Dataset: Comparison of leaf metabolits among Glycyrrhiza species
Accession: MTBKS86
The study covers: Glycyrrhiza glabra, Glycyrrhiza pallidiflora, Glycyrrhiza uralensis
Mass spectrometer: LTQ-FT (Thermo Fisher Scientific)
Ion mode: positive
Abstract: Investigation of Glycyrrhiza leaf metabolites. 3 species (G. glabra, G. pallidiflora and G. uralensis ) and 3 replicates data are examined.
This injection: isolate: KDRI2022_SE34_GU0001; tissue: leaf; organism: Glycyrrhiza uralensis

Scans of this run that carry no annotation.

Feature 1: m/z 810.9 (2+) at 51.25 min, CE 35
666.1;24 / 679.8;49 /
680.4;43 / 722.6;28 /
727.7;9 / 736.4;100 /
737.0;83 / 788.1;30 /
793.2;13 / 994.5;9 /
1065.5;14 / 1164.5;33 /
1165.5;15 / 1221.6;12

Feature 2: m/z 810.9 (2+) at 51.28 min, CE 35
666.1;26 / 680.0;86 /
722.7;29 / 736.4;100 /
737.0;83 / 788.1;33 /
793.3;15 / 794.0;9 /
994.5;9 / 1065.5;15 /
1164.6;33 / 1165.6;18 /
1221.6;12 / 1222.6;7

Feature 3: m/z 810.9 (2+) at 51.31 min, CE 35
665.9;10 / 666.5;6 /
679.9;32 / 680.5;24 /
722.7;15 / 736.6;100 /
737.5;8 / 787.9;11 /
788.5;6 / 793.6;6 /
1065.5;7 / 1164.6;18 /
1165.5;10 / 1221.6;7

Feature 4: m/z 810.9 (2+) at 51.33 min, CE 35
666.1;13 / 680.1;48 /
680.9;6 / 722.7;13 /
727.8;5 / 736.7;100 /
788.1;16 / 793.2;8 /
801.7;4 / 1065.5;8 /
1164.5;17 / 1165.5;9 /
1221.5;6 / 1222.5;4

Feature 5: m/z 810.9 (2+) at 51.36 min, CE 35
666.1;13 / 679.8;34 /
680.5;28 / 722.6;16 /
727.7;5 / 736.6;100 /
737.5;6 / 788.2;22 /
793.6;8 / 1065.5;7 /
1164.5;20 / 1165.6;10 /
1221.5;9 / 1222.6;5

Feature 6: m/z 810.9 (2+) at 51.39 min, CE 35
666.1;16 / 679.9;34 /
680.5;21 / 722.6;13 /
727.7;5 / 736.6;100 /
737.5;9 / 788.1;17 /
793.2;8 / 1065.5;9 /
1066.5;5 / 1164.5;17 /
1165.5;10 / 1221.6;7

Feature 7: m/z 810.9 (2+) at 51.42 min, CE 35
666.1;16 / 679.8;30 /
680.5;25 / 722.6;15 /
736.6;100 / 737.5;9 /
787.9;12 / 788.5;11 /
793.2;9 / 1065.5;7 /
1164.6;18 / 1165.6;9 /
1221.6;8 / 1222.6;5

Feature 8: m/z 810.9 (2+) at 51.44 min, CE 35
666.1;13 / 680.1;54 /
681.0;5 / 722.7;14 /
728.1;4 / 736.6;100 /
737.5;8 / 788.1;20 /
793.6;7 / 994.4;5 /
1065.5;9 / 1164.5;17 /
1165.6;10 / 1221.5;8

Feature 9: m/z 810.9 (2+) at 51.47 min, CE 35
665.9;8 / 666.6;6 /
679.9;32 / 680.5;21 /
722.6;15 / 736.6;100 /
737.5;7 / 788.1;20 /
793.5;8 / 994.4;5 /
1065.5;8 / 1164.5;16 /
1165.6;9 / 1221.5;7

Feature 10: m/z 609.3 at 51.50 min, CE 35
174.1;3 / 195.1;12 /
236.2;7 / 336.2;2 /
365.2;13 / 366.3;2 /
368.2;9 / 397.2;83 /
434.3;3 / 436.2;15 /
448.3;100 / 577.3;22 /
592.3;3

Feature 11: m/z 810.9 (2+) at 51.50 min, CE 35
666.1;14 / 679.9;32 /
680.5;24 / 722.7;16 /
736.6;100 / 737.4;6 /
787.9;11 / 788.6;8 /
793.2;9 / 1065.5;8 /
1164.5;17 / 1165.6;9 /
1221.5;7 / 1222.5;6

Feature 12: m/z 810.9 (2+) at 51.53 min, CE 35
666.2;27 / 679.9;56 /
680.5;38 / 722.6;25 /
728.0;9 / 736.4;100 /
737.0;78 / 788.1;33 /
793.3;19 / 994.5;7 /
1065.5;14 / 1164.5;30 /
1165.5;16 / 1221.5;16

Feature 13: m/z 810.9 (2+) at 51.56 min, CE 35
666.0;22 / 679.8;46 /
680.5;40 / 722.4;12 /
723.1;11 / 727.7;10 /
736.3;100 / 737.0;69 /
788.1;28 / 1065.5;12 /
1164.5;27 / 1165.5;16 /
1221.6;12 / 1222.6;8

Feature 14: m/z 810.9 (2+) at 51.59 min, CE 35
666.1;14 / 680.1;51 /
681.0;5 / 722.7;17 /
728.0;5 / 736.6;100 /
737.4;10 / 788.2;19 /
793.1;6 / 794.0;4 /
1065.5;8 / 1164.5;15 /
1165.6;10 / 1221.5;7

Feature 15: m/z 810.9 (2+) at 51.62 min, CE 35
666.1;13 / 680.1;52 /
722.4;7 / 723.1;7 /
727.9;6 / 736.6;100 /
737.5;6 / 787.9;14 /
788.5;10 / 793.2;9 /
1065.5;7 / 1164.5;17 /
1165.6;10 / 1221.5;6

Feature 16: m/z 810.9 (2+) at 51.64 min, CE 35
666.0;17 / 679.8;31 /
680.5;25 / 722.6;14 /
727.7;5 / 736.6;100 /
737.5;7 / 788.1;19 /
793.6;7 / 1065.5;8 /
1164.5;17 / 1165.6;11 /
1221.5;7 / 1222.6;5

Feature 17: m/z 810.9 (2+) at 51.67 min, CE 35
665.9;8 / 666.5;7 /
680.1;50 / 722.7;15 /
736.6;100 / 737.5;7 /
787.9;12 / 788.5;8 /
793.6;8 / 994.4;4 /
1065.5;7 / 1164.5;17 /
1165.5;9 / 1221.6;8

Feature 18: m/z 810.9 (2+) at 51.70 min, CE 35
665.9;9 / 666.5;7 /
680.0;49 / 722.6;14 /
727.7;5 / 736.6;100 /
737.5;8 / 788.1;19 /
793.6;5 / 1065.4;8 /
1164.5;18 / 1165.5;10 /
1221.6;8 / 1222.6;5

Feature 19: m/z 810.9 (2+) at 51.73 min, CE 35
666.2;24 / 679.9;51 /
680.5;34 / 722.4;13 /
723.0;13 / 728.0;7 /
736.4;100 / 737.0;66 /
788.1;27 / 793.5;11 /
1065.5;12 / 1164.5;27 /
1165.6;14 / 1221.6;13

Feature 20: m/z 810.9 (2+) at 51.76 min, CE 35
666.1;23 / 679.8;47 /
680.5;45 / 722.3;15 /
723.1;10 / 727.7;9 /
736.4;100 / 737.1;78 /
788.2;32 / 793.6;12 /
1065.5;14 / 1164.5;27 /
1165.5;14 / 1221.6;11

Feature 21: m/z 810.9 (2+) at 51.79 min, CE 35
665.9;7 / 666.5;7 /
679.9;32 / 680.5;20 /
722.4;8 / 723.0;7 /
727.7;5 / 736.6;100 /
737.4;6 / 788.1;18 /
1065.5;8 / 1164.5;17 /
1165.5;10 / 1221.5;8

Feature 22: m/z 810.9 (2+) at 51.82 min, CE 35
666.1;15 / 680.1;55 /
681.0;6 / 722.6;14 /
727.8;5 / 736.6;100 /
737.5;7 / 788.1;20 /
793.2;9 / 1065.5;8 /
1164.5;19 / 1165.5;10 /
1221.6;7 / 1222.6;6

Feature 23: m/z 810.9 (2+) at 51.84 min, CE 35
666.1;15 / 680.0;48 /
722.6;13 / 727.7;5 /
736.6;100 / 737.4;9 /
787.9;11 / 788.5;9 /
793.7;9 / 1065.5;8 /
1164.5;17 / 1165.6;9 /
1221.6;7 / 1222.6;5

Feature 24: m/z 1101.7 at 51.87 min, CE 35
339.1;5 / 485.3;17 /
486.2;6 / 504.2;4 /
607.3;9 / 632.4;3 /
647.4;28 / 665.3;100 /
891.4;6 / 892.5;6 /
988.6;3 / 1043.5;16 /
1073.5;3 / 1083.6;28

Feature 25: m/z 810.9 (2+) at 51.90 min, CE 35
666.0;15 / 680.1;53 /
681.1;5 / 722.6;17 /
736.6;100 / 737.5;8 /
788.1;22 / 793.2;7 /
994.4;5 / 1065.4;9 /
1164.5;15 / 1165.5;9 /
1221.6;6 / 1222.7;5

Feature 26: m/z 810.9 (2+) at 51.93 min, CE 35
666.1;25 / 679.9;55 /
680.5;38 / 722.6;23 /
728.0;7 / 736.4;100 /
737.0;72 / 788.1;29 /
793.7;12 / 1065.4;11 /
1164.5;28 / 1165.6;15 /
1221.6;13 / 1222.5;7

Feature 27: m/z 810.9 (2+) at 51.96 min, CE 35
666.1;11 / 680.0;50 /
681.1;4 / 722.6;12 /
727.7;5 / 736.6;100 /
737.5;7 / 788.1;17 /
793.2;6 / 1065.5;7 /
1164.5;17 / 1165.5;9 /
1221.6;7 / 1222.6;4

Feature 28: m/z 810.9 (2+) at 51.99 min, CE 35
665.9;9 / 666.6;5 /
679.9;31 / 680.5;23 /
722.7;13 / 736.6;100 /
788.2;17 / 792.9;5 /
793.6;7 / 801.7;5 /
1065.4;7 / 1164.5;15 /
1165.5;10 / 1221.6;7

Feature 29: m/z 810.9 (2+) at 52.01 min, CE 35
666.2;14 / 679.9;35 /
680.5;21 / 722.6;14 /
728.1;4 / 736.6;100 /
737.5;5 / 788.1;19 /
793.3;8 / 1065.5;8 /
1164.5;19 / 1165.6;10 /
1221.6;8 / 1222.6;4

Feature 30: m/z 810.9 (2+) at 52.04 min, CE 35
666.1;21 / 679.9;50 /
680.5;35 / 722.7;23 /
727.7;8 / 736.4;100 /
737.0;72 / 788.1;29 /
793.6;10 / 1065.5;12 /
1164.5;26 / 1165.6;15 /
1221.5;11 / 1222.5;7

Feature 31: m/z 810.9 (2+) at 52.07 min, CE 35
666.1;21 / 680.1;75 /
681.0;9 / 722.4;11 /
723.1;11 / 727.6;7 /
736.4;100 / 737.0;71 /
788.1;29 / 793.6;12 /
1065.5;12 / 1164.5;27 /
1165.6;16 / 1221.5;12

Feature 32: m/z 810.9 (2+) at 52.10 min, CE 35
666.1;21 / 680.1;83 /
722.6;25 / 727.8;9 /
736.4;100 / 737.0;69 /
787.9;16 / 788.6;17 /
793.2;14 / 1065.4;11 /
1164.6;23 / 1165.6;15 /
1221.6;11 / 1222.6;8

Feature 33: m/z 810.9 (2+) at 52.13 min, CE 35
665.9;8 / 666.5;7 /
680.1;52 / 722.6;14 /
727.7;5 / 736.6;100 /
737.4;4 / 788.1;18 /
793.6;8 / 994.5;4 /
1065.4;8 / 1164.5;17 /
1165.6;9 / 1221.6;7

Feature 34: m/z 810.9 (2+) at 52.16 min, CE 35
666.1;12 / 679.9;31 /
680.5;26 / 722.6;13 /
727.7;5 / 736.6;100 /
787.9;10 / 788.6;10 /
793.3;9 / 801.7;5 /
1065.5;7 / 1164.6;16 /
1165.6;10 / 1221.5;6

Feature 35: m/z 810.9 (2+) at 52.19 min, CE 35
666.1;16 / 679.8;31 /
680.5;28 / 722.4;8 /
723.1;8 / 736.6;100 /
737.5;11 / 787.9;7 /
788.5;14 / 793.2;6 /
1065.5;8 / 1164.5;18 /
1165.5;10 / 1221.6;9

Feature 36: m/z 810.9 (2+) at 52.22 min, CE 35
666.1;25 / 679.9;57 /
680.5;43 / 722.6;21 /
727.7;8 / 736.4;100 /
737.0;73 / 788.1;28 /
793.3;14 / 1065.6;13 /
1164.5;30 / 1165.6;14 /
1221.6;12 / 1222.6;8

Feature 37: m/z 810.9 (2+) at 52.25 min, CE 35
666.1;27 / 679.9;52 /
680.5;36 / 722.6;19 /
727.7;9 / 736.4;100 /
737.0;71 / 787.9;17 /
788.5;14 / 793.2;13 /
1065.5;10 / 1164.5;27 /
1165.5;18 / 1221.6;12

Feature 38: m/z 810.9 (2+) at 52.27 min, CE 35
665.9;8 / 666.5;6 /
679.9;32 / 680.5;24 /
722.4;8 / 723.0;8 /
727.7;5 / 736.7;100 /
788.1;17 / 793.6;6 /
1065.5;8 / 1164.5;19 /
1165.6;9 / 1221.6;8

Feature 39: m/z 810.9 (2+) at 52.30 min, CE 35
665.9;9 / 666.6;6 /
679.9;35 / 680.5;23 /
722.4;9 / 723.0;8 /
736.6;100 / 737.5;7 /
788.1;18 / 793.3;9 /
1065.5;8 / 1164.5;18 /
1165.6;9 / 1221.5;8

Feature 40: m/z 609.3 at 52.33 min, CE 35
174.2;3 / 195.1;12 /
224.2;2 / 236.1;7 /
365.3;12 / 368.2;10 /
397.2;85 / 434.3;3 /
436.2;14 / 448.2;100 /
577.3;21 / 591.3;3 /
592.3;2

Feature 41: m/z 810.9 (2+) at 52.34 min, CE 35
666.1;25 / 679.8;56 /
680.5;40 / 722.4;14 /
723.0;13 / 727.7;9 /
736.4;100 / 737.0;73 /
788.1;29 / 793.6;10 /
1065.5;13 / 1164.5;28 /
1165.6;17 / 1221.6;12

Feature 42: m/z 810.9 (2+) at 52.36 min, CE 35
666.1;14 / 680.1;50 /
681.0;4 / 722.6;14 /
727.8;5 / 736.6;100 /
737.5;8 / 788.1;18 /
793.1;8 / 994.5;4 /
1065.5;7 / 1164.5;16 /
1165.6;8 / 1221.6;8

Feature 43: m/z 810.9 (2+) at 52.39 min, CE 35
666.1;14 / 679.9;31 /
680.5;23 / 722.4;10 /
723.1;8 / 736.6;100 /
737.5;8 / 787.9;11 /
788.6;9 / 793.1;8 /
1065.5;7 / 1164.5;15 /
1165.6;10 / 1221.6;7

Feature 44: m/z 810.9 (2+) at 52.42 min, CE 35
666.1;20 / 680.1;73 /
681.1;6 / 722.6;19 /
727.8;7 / 736.4;100 /
737.0;68 / 787.9;16 /
788.5;16 / 793.2;11 /
1065.5;11 / 1164.5;25 /
1165.6;15 / 1221.6;12

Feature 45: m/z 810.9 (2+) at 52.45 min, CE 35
666.1;12 / 679.9;31 /
680.5;21 / 722.7;13 /
727.7;4 / 736.6;100 /
788.1;17 / 793.2;7 /
994.5;4 / 1065.5;7 /
1164.5;16 / 1165.6;8 /
1221.6;8 / 1222.6;4

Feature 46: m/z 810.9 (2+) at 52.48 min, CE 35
666.1;16 / 679.9;33 /
680.5;22 / 722.6;13 /
736.6;100 / 737.5;7 /
788.1;18 / 793.6;7 /
801.6;4 / 1065.5;7 /
1066.6;4 / 1164.6;19 /
1165.5;8 / 1221.6;8

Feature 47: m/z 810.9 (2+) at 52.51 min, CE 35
666.1;13 / 679.8;31 /
680.5;20 / 722.7;12 /
728.1;5 / 736.6;100 /
788.1;16 / 793.2;8 /
994.5;4 / 1065.5;7 /
1164.5;16 / 1165.6;8 /
1221.6;8 / 1222.5;4

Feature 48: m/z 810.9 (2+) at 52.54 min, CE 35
666.1;26 / 679.9;56 /
680.5;39 / 722.4;13 /
723.0;15 / 736.4;100 /
737.0;74 / 787.9;16 /
788.5;16 / 793.6;11 /
1065.5;12 / 1164.5;29 /
1165.5;17 / 1221.6;12

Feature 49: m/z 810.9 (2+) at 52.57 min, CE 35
666.1;14 / 680.1;46 /
722.6;12 / 727.7;5 /
736.7;100 / 788.1;15 /
793.2;7 / 994.5;4 /
1065.4;9 / 1066.5;3 /
1164.5;17 / 1165.6;9 /
1221.5;5 / 1222.6;6

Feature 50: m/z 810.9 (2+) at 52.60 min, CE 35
666.1;13 / 679.9;36 /
680.5;24 / 722.6;16 /
727.7;7 / 736.6;100 /
737.5;6 / 788.1;19 /
793.6;7 / 994.5;5 /
1065.5;9 / 1164.5;18 /
1165.6;10 / 1221.5;8

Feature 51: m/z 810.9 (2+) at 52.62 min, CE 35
665.8;8 / 679.8;32 /
680.5;26 / 722.4;9 /
723.0;8 / 736.6;100 /
737.5;8 / 787.9;11 /
788.5;10 / 793.2;7 /
1065.5;8 / 1164.5;17 /
1165.6;11 / 1221.5;8

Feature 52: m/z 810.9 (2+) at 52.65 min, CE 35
666.1;22 / 680.1;84 /
722.7;21 / 727.7;9 /
736.4;100 / 737.0;67 /
788.1;30 / 793.6;13 /
994.4;7 / 1065.5;13 /
1164.5;27 / 1165.6;12 /
1221.6;11 / 1222.6;7

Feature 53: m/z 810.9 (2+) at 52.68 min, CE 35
665.9;9 / 666.5;6 /
680.0;50 / 722.6;14 /
727.9;6 / 736.6;100 /
737.5;7 / 788.1;18 /
793.2;7 / 801.7;4 /
1065.4;8 / 1164.5;19 /
1165.6;9 / 1221.6;7

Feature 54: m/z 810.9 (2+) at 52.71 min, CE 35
666.2;14 / 680.1;49 /
722.7;15 / 728.1;3 /
736.6;100 / 787.9;11 /
788.5;8 / 793.2;8 /
994.5;3 / 1065.5;8 /
1164.5;16 / 1165.6;9 /
1221.6;7 / 1222.6;4

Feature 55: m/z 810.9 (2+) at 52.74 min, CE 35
666.1;22 / 679.8;52 /
680.5;37 / 722.4;12 /
723.0;12 / 736.4;100 /
737.0;73 / 788.1;29 /
793.6;11 / 1065.5;13 /
1164.5;28 / 1165.6;17 /
1221.6;13 / 1222.6;8

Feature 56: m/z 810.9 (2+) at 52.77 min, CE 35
666.1;13 / 680.1;45 /
722.7;13 / 727.7;6 /
736.6;100 / 788.1;17 /
793.2;8 / 994.4;3 /
1065.5;7 / 1066.5;3 /
1164.5;16 / 1165.6;8 /
1221.6;8 / 1222.6;4

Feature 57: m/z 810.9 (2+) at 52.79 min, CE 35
666.1;13 / 679.9;35 /
680.5;21 / 722.7;14 /
727.7;5 / 736.6;100 /
737.4;9 / 787.9;11 /
788.6;9 / 793.3;7 /
1065.5;7 / 1164.5;18 /
1165.6;9 / 1221.6;8

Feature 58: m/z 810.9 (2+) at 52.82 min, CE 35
665.9;9 / 666.5;5 /
680.1;54 / 681.0;5 /
722.4;8 / 723.1;5 /
736.6;100 / 737.4;7 /
788.1;17 / 793.2;8 /
1065.5;8 / 1164.5;19 /
1165.6;9 / 1221.5;8

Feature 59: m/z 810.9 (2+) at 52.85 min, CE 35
665.9;14 / 666.5;12 /
679.9;53 / 680.5;35 /
722.6;20 / 736.4;100 /
737.0;70 / 787.9;16 /
788.5;14 / 793.6;12 /
1065.5;11 / 1164.5;27 /
1165.6;15 / 1221.5;12

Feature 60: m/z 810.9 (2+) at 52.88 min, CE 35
666.1;16 / 680.1;50 /
681.1;4 / 722.7;13 /
727.8;5 / 736.6;100 /
788.1;20 / 793.2;7 /
994.4;4 / 1065.5;8 /
1164.5;18 / 1165.6;8 /
1221.6;7 / 1222.6;4
